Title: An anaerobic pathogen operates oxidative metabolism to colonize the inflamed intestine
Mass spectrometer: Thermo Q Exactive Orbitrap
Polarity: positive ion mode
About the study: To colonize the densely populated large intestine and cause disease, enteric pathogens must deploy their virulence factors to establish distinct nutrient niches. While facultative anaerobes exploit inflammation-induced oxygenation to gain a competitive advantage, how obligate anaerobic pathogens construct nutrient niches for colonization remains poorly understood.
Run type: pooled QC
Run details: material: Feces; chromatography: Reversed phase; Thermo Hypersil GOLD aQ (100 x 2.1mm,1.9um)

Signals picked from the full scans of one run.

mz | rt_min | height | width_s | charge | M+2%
144.9569 | 0.92 | 4.8e6 | 5 | - | -
111.0119 | 0.92 | 3.5e6 | 4 | - | -
113.9637 | 0.92 | 1.9e6 | 7 | - | -
261.1558 | 0.92 | 1.8e6 | 4 | - | -
105.0033 | 0.92 | 1.7e6 | 5 | - | -
140.9617 | 0.92 | 1.6e6 | 5 | - | -
111.0202 | 0.92 | 1.6e6 | 5 | - | -
92.0430 | 0.92 | 1.5e6 | 4 | - | -
268.9478 | 0.92 | 1.2e6 | 5 | - | -
153.9485 | 0.92 | 1.1e6 | 6 | - | -
102.5709 | 0.92 | 1.0e6 | 3 | - | -
166.1138 | 0.92 | 9.4e5 | 6 | - | -
200.1030 | 0.92 | 8.4e5 | 3 | - | -
220.9813 | 0.92 | 7.9e5 | 4 | - | -
260.0102 | 0.92 | 7.7e5 | 4 | - | -
115.9640 | 0.92 | 2.7e6 | 5 | - | -
91.0062 | 0.92 | 2.6e6 | 4 | - | -
248.1605 | 0.92 | 2.1e6 | 4 | - | -
92.5415 | 0.92 | 1.9e6 | 5 | - | -
111.5191 | 0.92 | 1.8e6 | 5 | - | -
89.5071 | 0.92 | 1.6e6 | 6 | - | -
232.1405 | 0.92 | 1.3e6 | 7 | - | -
112.9667 | 0.92 | 1.1e6 | 5 | - | -
70.5143 | 0.92 | 1.1e6 | 4 | - | -
156.0142 | 0.92 | 9.4e5 | 4 | - | -
116.9718 | 0.92 | 9.4e5 | 5 | - | -
117.5760 | 0.92 | 8.8e5 | 3 | - | -
194.9751 | 0.92 | 7.9e5 | 4 | - | -
100.0113 | 0.93 | 5.0e6 | 6 | - | -
99.5124 | 0.93 | 4.8e6 | 5 | - | -
143.9969 | 0.93 | 4.5e6 | 2 | - | -
99.5313 | 0.93 | 4.4e6 | 5 | - | -
94.5471 | 0.93 | 3.9e6 | 4 | - | -
103.0504 | 0.93 | 2.1e6 | 3 | - | -
190.9794 | 0.93 | 2.0e6 | 5 | - | -
72.0279 | 0.93 | 1.8e6 | 4 | - | -
129.1021 | 0.93 | 1.2e6 | 2 | - | -
154.0362 | 0.93 | 9.7e5 | 5 | - | -
91.0144 | 0.93 | 8.9e5 | 5 | - | -
168.0163 | 0.93 | 8.3e5 | 4 | - | -
124.5839 | 0.93 | 7.9e5 | 4 | - | -
119.0140 | 0.93 | 7.5e5 | 5 | - | -
257.1243 | 0.93 | 7.3e5 | 3 | - | -
181.9883 | 0.93 | 7.2e5 | 5 | - | -
218.1500 | 0.93 | 3.5e6 | 5 | - | -
109.5786 | 0.93 | 1.6e6 | 4 | - | -
75.0324 | 0.93 | 1.6e6 | 1 | - | -
276.1554 | 0.93 | 1.1e6 | 4 | - | -
138.0895 | 0.93 | 9.5e5 | 3 | - | -
140.0278 | 0.93 | 7.5e5 | 5 | - | -
262.1511 | 0.93 | 7.4e5 | 4 | - | -
309.1655 | 0.93 | 4.6e6 | 3 | 1 | -
234.1449 | 0.93 | 3.5e6 | 4 | - | -
116.0706 | 0.93 | 1.7e6 | 4 | - | -
129.5762 | 0.93 | 1.2e6 | 3 | - | -
92.0438 | 0.93 | 1.2e6 | 3 | - | -
92.5226 | 0.93 | 1.1e6 | 2 | - | -
224.1318 | 0.93 | 9.1e5 | 7 | - | -
471.2185 | 0.93 | 7.5e5 | 3 | - | -
265.1758 | 0.93 | 7.4e5 | 4 | - | -
204.1344 | 0.94 | 4.6e6 | 4 | - | -
112.0868 | 0.94 | 2.7e6 | 6 | 1 | -
133.0972 | 0.94 | 2.5e6 | 3 | - | -
275.1712 | 0.94 | 1.6e6 | 4 | - | -
163.1078 | 0.94 | 1.6e6 | 3 | - | -
168.0769 | 0.94 | 4.8e6 | 3 | 1 | -
131.1292 | 0.94 | 1.8e6 | 4 | - | -
182.0926 | 0.94 | 9.2e5 | 4 | - | -
156.0769 | 0.95 | 3.6e6 | 5 | 1 | -
251.1602 | 0.95 | 8.9e5 | 6 | - | -
189.1710 | 0.95 | 8.7e5 | 4 | - | -
265.1119 | 0.95 | 8.3e5 | 3 | - | -
234.1813 | 0.95 | 9.5e5 | 5 | - | -
231.0653 | 0.95 | 7.2e5 | 3 | - | -
215.0878 | 0.96 | 1.6e6 | 3 | - | -
102.9704 | 0.96 | 1.2e6 | 1 | - | -
266.9276 | 0.96 | 8.2e5 | 2 | - | -
318.9373 | 0.96 | 1.5e6 | 2 | 1 | 23
238.1550 | 0.96 | 1.5e6 | 4 | - | -
177.9962 | 0.96 | 9.3e5 | 3 | - | -
334.9143 | 0.96 | 7.8e5 | 2 | - | -
268.9605 | 0.96 | 7.5e5 | 2 | - | -
174.1602 | 0.96 | 7.5e5 | 7 | - | -
291.9765 | 0.96 | 7.5e5 | 2 | - | -
402.9012 | 0.96 | 7.4e5 | 2 | - | -
204.9571 | 0.96 | 4.3e6 | 2 | 1 | 15
220.9354 | 0.96 | 1.5e6 | 2 | - | -
237.0697 | 0.96 | 1.1e6 | 2 | - | -
152.9473 | 0.96 | 9.8e5 | 3 | - | -
386.9246 | 0.96 | 8.8e5 | 2 | 1 | -
305.0571 | 0.96 | 8.2e5 | 2 | - | -
272.9444 | 0.97 | 3.8e6 | 2 | 1 | 13
100.0245 | 0.97 | 3.8e6 | 1 | - | -
288.9185 | 0.97 | 2.0e6 | 2 | 1 | 22
356.9062 | 0.97 | 1.8e6 | 2 | 1 | 19
304.8951 | 0.97 | 8.0e5 | 2 | - | -
122.9244 | 0.97 | 2.8e6 | 1 | - | -
340.9318 | 0.97 | 2.1e6 | 2 | 1 | 14
408.9193 | 0.97 | 1.6e6 | 2 | 1 | -
424.8938 | 0.97 | 1.5e6 | 2 | 1 | -
440.8685 | 0.97 | 8.8e5 | 2 | - | -
544.8940 | 0.97 | 6.9e5 | 2 | - | -
372.8817 | 0.97 | 6.6e5 | 2 | - | -
492.8815 | 0.98 | 1.1e6 | 2 | - | -
476.9068 | 0.98 | 1.0e6 | 2 | 1 | -
560.8689 | 0.98 | 7.8e5 | 2 | - | -
304.1504 | 0.98 | 7.6e5 | 3 | - | -
628.8560 | 0.98 | 6.5e5 | 2 | - | -
164.9206 | 0.98 | 1.2e6 | 2 | - | -
84.9602 | 0.98 | 9.7e5 | 1 | - | -
463.0264 | 0.98 | 7.9e5 | 2 | - | -
142.9387 | 0.98 | 6.6e5 | 2 | - | -
191.0768 | 0.99 | 5.0e6 | 3 | 1 | -
327.0515 | 0.99 | 2.1e6 | 3 | 1 | -
259.0641 | 0.99 | 1.9e6 | 3 | 1 | -
343.0254 | 0.99 | 1.5e6 | 3 | - | -
161.1286 | 0.99 | 1.2e6 | 6 | - | -
185.0688 | 0.99 | 1.0e6 | 3 | - | -
180.8945 | 0.99 | 9.7e5 | 2 | - | -
82.0269 | 0.99 | 9.6e5 | 5 | - | -
395.0390 | 0.99 | 9.3e5 | 3 | - | -
248.8819 | 0.99 | 7.4e5 | 1 | - | -
331.1475 | 0.99 | 7.1e5 | 3 | - | -
411.0127 | 0.99 | 6.9e5 | 3 | - | -
300.8953 | 0.99 | 6.7e5 | 1 | - | -
546.9876 | 0.99 | 6.7e5 | 2 | - | -
207.0507 | 0.99 | 2.0e6 | 3 | - | -
634.8763 | 0.99 | 1.1e6 | 2 | - | -
275.0380 | 0.99 | 9.0e5 | 3 | - | -
355.0575 | 0.99 | 8.8e5 | 3 | - | -
786.8250 | 0.99 | 6.8e5 | 2 | - | -
702.8635 | 0.99 | 6.7e5 | 2 | - | -
430.9138 | 1.00 | 4.2e6 | 3 | 1 | -
514.8754 | 1.00 | 3.5e6 | 2 | 1 | 8
498.9013 | 1.00 | 2.6e6 | 2 | 1 | -
582.8626 | 1.00 | 2.5e6 | 2 | 1 | 10
566.8888 | 1.00 | 1.7e6 | 2 | - | -
650.8500 | 1.00 | 1.6e6 | 2 | 1 | -
666.8239 | 1.00 | 1.4e6 | 2 | - | -
718.8373 | 1.00 | 1.4e6 | 2 | 1 | -
734.8114 | 1.00 | 1.1e6 | 2 | - | -
802.7991 | 1.00 | 6.8e5 | 2 | - | -
178.0588 | 1.00 | 6.6e5 | 4 | - | -
446.8877 | 1.00 | 5.3e6 | 3 | 1 | 8
294.9390 | 1.00 | 5.2e6 | 3 | 1 | -
394.8743 | 1.00 | 4.0e6 | 3 | 1 | 14
462.8616 | 1.00 | 3.7e6 | 3 | 1 | 16
530.8492 | 1.00 | 2.4e6 | 2 | - | -
598.8367 | 1.00 | 1.8e6 | 2 | 1 | 19
478.8356 | 1.00 | 1.3e6 | 3 | - | -
410.8480 | 1.00 | 1.2e6 | 3 | - | -
287.0703 | 1.00 | 9.8e5 | 3 | - | -
106.9506 | 1.00 | 4.8e6 | 3 | - | -
174.9382 | 1.00 | 4.2e6 | 3 | - | -
219.0830 | 1.00 | 3.8e6 | 3 | 1 | -
326.8867 | 1.00 | 3.6e6 | 3 | 1 | 15
190.9120 | 1.00 | 2.3e6 | 3 | - | -
244.9236 | 1.00 | 1.7e6 | 3 | - | -
124.9227 | 1.00 | 9.4e5 | 3 | - | -
342.8606 | 1.00 | 8.4e5 | 3 | - | -
371.0316 | 1.00 | 7.8e5 | 3 | - | -
614.8104 | 1.00 | 7.0e5 | 2 | - | -
682.7980 | 1.00 | 6.8e5 | 2 | - | -
156.1497 | 1.01 | 3.7e6 | 2 | 1 | -
213.0749 | 1.01 | 3.5e6 | 3 | - | -
235.0568 | 1.01 | 2.2e6 | 3 | - | -
274.8732 | 1.01 | 1.9e6 | 3 | - | -
80.9483 | 1.01 | 1.7e6 | 1 | - | -
436.8587 | 1.01 | 1.3e6 | 2 | - | -
352.8976 | 1.01 | 1.0e6 | 2 | - | -
420.8850 | 1.01 | 9.4e5 | 2 | - | -
546.8231 | 1.01 | 8.7e5 | 3 | - | -
296.0660 | 1.01 | 8.4e5 | 2 | - | -
175.1441 | 1.01 | 8.0e5 | 4 | - | -
572.8335 | 1.01 | 7.5e5 | 1 | - | -
216.9228 | 1.01 | 3.2e6 | 2 | - | -
112.8956 | 1.01 | 1.8e6 | 1 | - | -
368.8715 | 1.01 | 1.5e6 | 2 | - | -
218.0427 | 1.01 | 1.4e6 | 3 | - | -
268.1632 | 1.01 | 9.7e5 | 3 | - | -
504.8461 | 1.01 | 9.2e5 | 2 | - | -
452.8322 | 1.01 | 9.0e5 | 2 | - | -
300.8841 | 1.01 | 8.9e5 | 2 | - | -
199.9908 | 1.01 | 8.4e5 | 2 | - | -
243.9289 | 1.01 | 8.3e5 | 3 | - | -
260.1969 | 1.01 | 8.2e5 | 2 | - | -
267.9779 | 1.01 | 8.0e5 | 2 | - | -
250.8679 | 1.01 | 7.7e5 | 2 | - | -
283.9520 | 1.01 | 7.0e5 | 2 | - | -
370.8686 | 1.01 | 6.9e5 | 1 | - | -
280.0921 | 1.01 | 6.8e5 | 1 | - | -
190.0976 | 1.01 | 6.6e5 | 1 | - | -
284.9102 | 1.01 | 6.6e5 | 2 | - | -
232.8967 | 1.01 | 3.5e6 | 2 | - | -
266.1598 | 1.01 | 2.4e6 | 2 | 1 | -
170.6036 | 1.01 | 2.4e6 | 1 | - | -
288.2281 | 1.01 | 2.3e6 | 2 | - | -
96.9220 | 1.01 | 1.8e6 | 2 | - | -
248.8706 | 1.01 | 1.7e6 | 2 | - | -
234.8939 | 1.01 | 1.4e6 | 2 | - | -
